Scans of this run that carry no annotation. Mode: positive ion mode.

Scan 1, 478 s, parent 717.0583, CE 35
MAJOR | 287.0451 / 179.0411 / 285.0481 / 289.0422 / 342.0462 / 181.0374 / 177.0438 / 344.0429 / 580.3136 / 217.9816 / 697.2434 / 271.2393 / 363.9533 / 459.7398 / 554.5634 / 562.8284

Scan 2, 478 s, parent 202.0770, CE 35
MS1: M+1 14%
MAJOR | 202.0769
MINOR | 147.3595 / 173.4606 / 147.3497 / 147.3691 / 167.5828 / 147.3410 / 179.9880 / 168.7108 / 66.3105 / 102.4457 / 71.3630 / 59.0378 / 64.4247 / 147.3779

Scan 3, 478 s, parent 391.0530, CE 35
MAJOR | 149.0228 / 278.2246 / 258.0037 / 65.9903

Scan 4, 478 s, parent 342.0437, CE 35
MAJOR | 173.4569 / 173.4662 / 61.2727 / 195.3696 / 104.0252 / 111.7922 / 106.4450 / 86.9597 / 157.7252 / 113.2952 / 117.2925 / 88.4579

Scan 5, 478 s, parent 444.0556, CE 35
MAJOR | 388.9209 / 263.2353 / 128.0043 / 104.9002 / 95.9734

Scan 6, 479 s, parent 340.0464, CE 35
MAJOR | 226.9242 / 146.1240 / 80.1092 / 240.7834 / 159.8358 / 101.9632 / 146.1176

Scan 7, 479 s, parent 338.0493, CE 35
MAJOR | 162.0320 / 229.1295 / 214.8387 / 250.2837 / 300.8907 / 314.8640

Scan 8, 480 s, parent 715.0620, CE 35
MAJOR | 522.3968 / 531.2217 / 517.5216 / 184.9200 / 228.0385 / 202.1608

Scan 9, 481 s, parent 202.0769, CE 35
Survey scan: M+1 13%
MAJOR | 202.0769 / 173.4577
MINOR | 98.8309 / 52.8472 / 67.3984 / 69.5242 / 57.2009 / 163.1215

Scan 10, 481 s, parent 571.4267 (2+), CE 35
MAJOR | 173.4576 / 133.0856 / 173.4647 / 724.5001 / 936.3012 / 697.1177 / 422.7760 / 179.0697 / 176.8183 / 133.6926 / 115.1461 / 113.8086 / 117.2353

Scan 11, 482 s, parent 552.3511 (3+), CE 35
MAJOR | 177.1115 / 173.4618 / 279.0073 / 453.4307 / 751.1262 / 578.2091 / 323.9266 / 246.0802 / 435.3462 / 269.4952 / 191.1249 / 169.0954 / 144.0441 / 167.9734

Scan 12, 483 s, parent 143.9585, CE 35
MAJOR | 116.9715 / 97.0252 / 84.0803 / 104.9372 / 108.0404 / 125.8921

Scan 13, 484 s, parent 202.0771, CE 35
MAJOR | 202.0768
MINOR | 87.0375 / 134.1716

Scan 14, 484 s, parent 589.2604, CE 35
MAJOR | 296.1231 / 367.1609 / 173.4571 / 173.4647 / 244.1281 / 242.5571 / 170.3892 / 99.7234 / 126.3484 / 76.7086

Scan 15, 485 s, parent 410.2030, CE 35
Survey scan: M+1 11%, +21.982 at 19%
MAJOR | 70.0647 / 296.1234 / 146.1922 / 91.9538 / 192.9934 / 390.9992 / 186.0223 / 99.9399

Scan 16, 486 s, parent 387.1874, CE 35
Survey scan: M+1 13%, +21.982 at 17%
MAJOR | 189.0861 / 86.0596 / 173.4624 / 86.0960 / 147.3622 / 147.3524 / 147.3716 / 147.3434 / 86.5370 / 173.4541
MINOR | 249.5501 / 167.2825 / 77.4369 / 79.2822

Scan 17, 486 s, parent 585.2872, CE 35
MAJOR | 585.2859 / 379.1612 / 436.1796 / 534.3247
MINOR | 552.9826 / 412.4937 / 181.0600 / 76.0753 / 151.8484 / 344.0583 / 305.9632 / 150.8487

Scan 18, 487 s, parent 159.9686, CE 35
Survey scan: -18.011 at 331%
MAJOR | 72.0802 / 150.1449 / 115.8414 / 50.0576 / 59.0349

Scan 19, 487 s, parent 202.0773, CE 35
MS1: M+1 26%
MAJOR | 202.0770
MINOR | 102.0908 / 52.8979 / 108.9594 / 54.9653

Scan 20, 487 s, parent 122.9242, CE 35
MAJOR | 96.4571 / 112.1287 / 61.7831 / 78.3808 / 87.5559 / 69.4089 / 68.2290 / 76.4725 / 71.9727 / 70.2168 / 56.2259 / 52.3198 / 62.5690 / 104.8218 / 57.8591 / 58.6429

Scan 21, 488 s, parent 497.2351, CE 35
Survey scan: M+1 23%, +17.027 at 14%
MAJOR | 497.2349
MINOR | 207.8239 / 85.1205 / 70.0142

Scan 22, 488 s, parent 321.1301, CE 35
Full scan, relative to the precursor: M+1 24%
MAJOR | 321.1299 / 210.8094 / 151.9154 / 168.9150 / 105.1286 / 242.1635 / 238.9054

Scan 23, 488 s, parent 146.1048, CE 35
MAJOR | 87.0629 / 86.0596 / 60.0553 / 129.0845
MINOR | 61.0524 / 70.0364 / 61.0586 / 62.9288 / 129.0791 / 108.9373

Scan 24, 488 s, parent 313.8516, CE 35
MAJOR | 173.4589 / 65.8159 / 87.9451 / 191.2923 / 175.6925 / 146.6480 / 203.1303 / 197.4209 / 131.2501 / 106.6002

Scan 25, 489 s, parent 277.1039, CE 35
MAJOR | 124.9221 / 157.0492 / 122.9240 / 277.1048 / 133.0489 / 58.9466 / 184.9473 / 205.2175 / 87.8849 / 56.9387 / 148.1903 / 145.8911

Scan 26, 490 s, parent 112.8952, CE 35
MAJOR | 96.0803 / 70.0647 / 112.8951 / 97.0120

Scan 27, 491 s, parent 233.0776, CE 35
MAJOR | 173.4644 / 173.4551 / 101.2635 / 57.3330 / 54.0926 / 59.6029 / 141.5226 / 67.3020 / 210.4428 / 60.2805 / 96.2837 / 67.2862 / 82.2788 / 168.4431 / 136.2919 / 86.4590 / 124.1543 / 68.9333 / 62.0103

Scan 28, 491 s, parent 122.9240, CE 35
MAJOR | 80.0492 / 100.3472 / 94.3849 / 78.3518 / 72.5919 / 72.4750 / 67.1653 / 73.8635

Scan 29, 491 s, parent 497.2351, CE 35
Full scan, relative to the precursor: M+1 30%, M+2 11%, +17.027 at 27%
MAJOR | 497.2348
MINOR | 89.0592 / 433.4797 / 127.0828 / 123.9406 / 238.2050 / 205.0947 / 172.9720 / 196.1613 / 410.0452 / 136.0884

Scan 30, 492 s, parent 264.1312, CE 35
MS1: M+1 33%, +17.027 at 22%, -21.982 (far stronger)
MAJOR | 264.1310
MINOR | 239.0861 / 181.1346 / 110.1022 / 162.8387 / 85.0745

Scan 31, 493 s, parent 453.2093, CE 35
MAJOR | 70.0647 / 197.0915 / 254.1130 / 131.0809 / 86.0596 / 356.1918 / 270.1075 / 389.9845 / 87.1011 / 81.9866

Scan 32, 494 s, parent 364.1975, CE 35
MAJOR | 364.1970 / 217.1288 / 120.0801 / 166.0854 / 305.1481 / 122.0754 / 344.9926 / 158.0802 / 142.8703 / 100.0753 / 232.0782 / 177.8382 / 126.1205 / 220.9559

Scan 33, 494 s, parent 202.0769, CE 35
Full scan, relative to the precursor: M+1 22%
MAJOR | 202.0770
MINOR | 147.3571 / 173.4630 / 147.3660 / 147.3738 / 147.3398 / 147.3490 / 147.3320 / 80.3405 / 56.8624

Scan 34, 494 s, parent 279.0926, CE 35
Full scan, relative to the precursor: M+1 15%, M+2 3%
MAJOR | 220.0596 / 150.0263 / 110.8656 / 197.0418 / 59.9492 / 164.9710

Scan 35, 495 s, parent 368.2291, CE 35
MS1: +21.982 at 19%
MAJOR | 70.0647 / 143.1175 / 200.1384 / 368.2272 / 123.8443 / 82.9250 / 286.7099 / 352.1082 / 64.0926 / 226.9444

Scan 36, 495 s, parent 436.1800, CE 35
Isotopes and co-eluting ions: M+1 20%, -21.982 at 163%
MAJOR | 436.1793 / 392.1517 / 120.0802 / 223.8935
MINOR | 83.0386 / 124.1646 / 406.4908

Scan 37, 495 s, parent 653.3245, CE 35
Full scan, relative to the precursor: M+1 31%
MAJOR | 254.1124 / 301.1494 / 244.1272 / 400.3641 / 127.0858 / 213.1163 / 160.0995 / 167.9609 / 351.9745

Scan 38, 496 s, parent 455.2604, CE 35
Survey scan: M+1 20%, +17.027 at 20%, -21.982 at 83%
MAJOR | 115.0859 / 239.1021 / 98.0597 / 70.0647 / 392.1918 / 410.2030 / 185.0251 / 180.0715 / 225.0513 / 168.9910

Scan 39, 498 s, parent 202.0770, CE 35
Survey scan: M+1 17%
MAJOR | 202.0768
MINOR | 144.1010 / 70.0646 / 95.0599 / 195.1823 / 68.8822

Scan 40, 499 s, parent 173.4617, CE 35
MAJOR | 147.3452 / 147.3639 / 147.3541 / 147.3723 / 173.4635 / 92.9880 / 147.3362 / 147.3816 / 147.3988 / 111.1333 / 72.2008 / 67.8552

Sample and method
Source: Homo sapiens
Instrument: Obitrap ID-X Tribrid
Material: tibial bone
Decomposition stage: Skeletonised
Time: 790 days post-mortem
Method: HILIC, positive ESI, metabolomics
Clinical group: deceased body donor
Project: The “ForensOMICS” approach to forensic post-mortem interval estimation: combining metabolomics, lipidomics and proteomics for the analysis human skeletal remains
